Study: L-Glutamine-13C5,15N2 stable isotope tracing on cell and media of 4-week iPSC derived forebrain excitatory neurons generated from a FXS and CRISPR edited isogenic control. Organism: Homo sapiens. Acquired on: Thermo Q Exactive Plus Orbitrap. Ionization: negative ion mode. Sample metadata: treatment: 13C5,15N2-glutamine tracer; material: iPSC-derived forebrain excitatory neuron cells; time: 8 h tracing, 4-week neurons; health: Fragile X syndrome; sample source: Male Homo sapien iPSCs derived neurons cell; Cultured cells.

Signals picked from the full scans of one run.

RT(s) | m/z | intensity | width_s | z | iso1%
262 | 688.197 | 1.2e5 | 11 | 1 | 38
262 | 212.074 | 1.1e5 | 46 | - | -
262 | 468.166 | 3.9e5 | 11 | 1 | 19
262 | 240.085 | 1.3e5 | 23 | - | -
262 | 400.055 | 1.0e5 | 20 | 1 | 24
263 | 89.023 | 9.7e5 | 130 | - | -
263 | 281.099 | 2.5e5 | 20 | - | -
263 | 110.957 | 1.9e5 | 11 | - | -
265 | 437.214 | 7.1e5 | 14 | 1 | 21
265 | 322.077 | 3.1e5 | 20 | - | -
265 | 164.034 | 2.2e5 | 14 | - | -
265 | 220.047 | 1.2e5 | 16 | - | -
265 | 438.134 | 6.5e5 | 26 | - | -
265 | 360.157 | 1.7e5 | 24 | - | -
266 | 146.081 | 2.7e5 | 21 | - | -
267 | 80.964 | 6.0e5 | 10 | - | -
267 | 88.039 | 3.6e5 | 34 | - | -
267 | 117.033 | 2.7e5 | 11 | - | -
267 | 288.109 | 2.1e5 | 15 | 1 | 14
267 | 135.011 | 1.3e5 | 48 | - | -
269 | 601.165 | 4.5e5 | 20 | 1 | 27
269 | 243.081 | 1.7e5 | 19 | - | -
269 | 117.019 | 1.3e5 | 10 | - | -
270 | 76.969 | 5.0e5 | 84 | - | -
270 | 84.950 | 1.8e5 | 11 | - | -
270 | 162.019 | 1.4e5 | 11 | - | -
270 | 181.017 | 1.0e5 | 14 | - | -
272 | 82.953 | 5.2e5 | 11 | - | -
272 | 157.086 | 1.3e5 | 63 | - | -
272 | 133.065 | 1.2e5 | 53 | - | -
272 | 205.073 | 1.1e5 | 10 | - | -
272 | 661.243 | 2.0e5 | 15 | 1 | 34
272 | 655.220 | 1.2e5 | 19 | - | -
273 | 136.051 | 9.4e5 | 9 | - | -
273 | 570.213 | 4.9e5 | 19 | 1 | 32
273 | 108.019 | 4.3e5 | 16 | - | -
273 | 114.018 | 3.2e5 | 9 | - | -
273 | 679.238 | 2.9e5 | 23 | - | -
273 | 94.003 | 2.7e5 | 7 | - | -
273 | 76.003 | 2.4e5 | 13 | - | -
273 | 140.045 | 1.9e5 | 16 | - | -
273 | 117.019 | 1.7e5 | 9 | - | -
273 | 144.102 | 1.7e5 | 19 | - | -
273 | 435.064 | 1.7e5 | 10 | 1 | 25
273 | 278.104 | 1.4e5 | 20 | - | -
273 | 653.257 | 1.2e5 | 17 | 1 | 34
273 | 73.016 | 1.1e5 | 14 | - | -
273 | 241.084 | 1.0e5 | 6 | - | -
273 | 578.200 | 1.0e5 | 14 | - | -
275 | 237.096 | 2.7e5 | 20 | 1 | 4
275 | 258.075 | 1.9e5 | 26 | 1 | 8
275 | 266.104 | 1.3e5 | 17 | - | -
276 | 148.051 | 7.9e5 | 9 | - | -
276 | 190.036 | 3.1e5 | 20 | - | -
276 | 421.192 | 2.1e5 | 21 | - | -
276 | 76.987 | 1.4e5 | 13 | - | -
276 | 132.019 | 1.3e5 | 16 | - | -
277 | 137.071 | 3.1e5 | 27 | - | -
278 | 373.084 | 2.6e5 | 19 | 1 | 25
279 | 542.147 | 2.4e5 | 17 | 1 | 32
282 | 117.033 | 4.0e5 | 21 | - | -
282 | 147.044 | 3.0e5 | 9 | - | -
282 | 307.094 | 2.9e5 | 23 | - | -
282 | 323.107 | 1.2e5 | 23 | - | -
282 | 94.003 | 1.1e5 | 6 | - | -
282 | 230.138 | 8.0e5 | 24 | - | -
283 | 678.235 | 7.6e5 | 23 | - | -
283 | 80.964 | 5.5e5 | 16 | - | -
283 | 207.080 | 1.2e5 | 10 | - | -
283 | 343.073 | 2.8e5 | 13 | - | -
285 | 273.125 | 8.3e5 | 24 | - | -
285 | 351.102 | 6.2e5 | 26 | 1 | 20
285 | 235.072 | 2.6e5 | 19 | - | -
285 | 180.066 | 2.1e5 | 16 | - | -
285 | 525.068 | 1.2e5 | 10 | - | -
285 | 174.055 | 1.0e5 | 11 | - | -
286 | 206.082 | 3.4e5 | 18 | - | -
286 | 486.172 | 1.7e5 | 25 | 1 | 31
286 | 619.273 | 1.5e5 | 6 | 1 | 31
286 | 135.030 | 1.3e5 | 7 | - | -
286 | 120.019 | 1.2e5 | 7 | - | -
286 | 140.071 | 1.1e5 | 27 | - | -
286 | 389.121 | 1.1e5 | 10 | - | -
286 | 224.090 | 1.0e5 | 13 | - | -
286 | 282.135 | 3.5e5 | 14 | 1 | 24
286 | 585.288 | 1.9e5 | 17 | - | -
286 | 547.156 | 1.3e5 | 11 | - | -
286 | 281.027 | 1.2e5 | 11 | - | -
287 | 121.028 | 4.0e5 | 51 | - | -
288 | 643.175 | 1.8e5 | 7 | 1 | 30
288 | 236.056 | 1.1e5 | 9 | - | -
289 | 101.023 | 9.3e5 | 13 | - | -
289 | 355.136 | 2.4e5 | 8 | 1 | 17
289 | 176.071 | 2.0e5 | 30 | - | -
289 | 542.203 | 2.6e5 | 11 | 1 | 22
290 | 170.091 | 3.3e5 | 14 | - | -
290 | 274.129 | 2.6e5 | 28 | - | -
290 | 165.068 | 1.7e5 | 11 | - | -
290 | 75.574 | 1.4e5 | 10 | - | -
292 | 214.108 | 2.6e5 | 25 | - | -
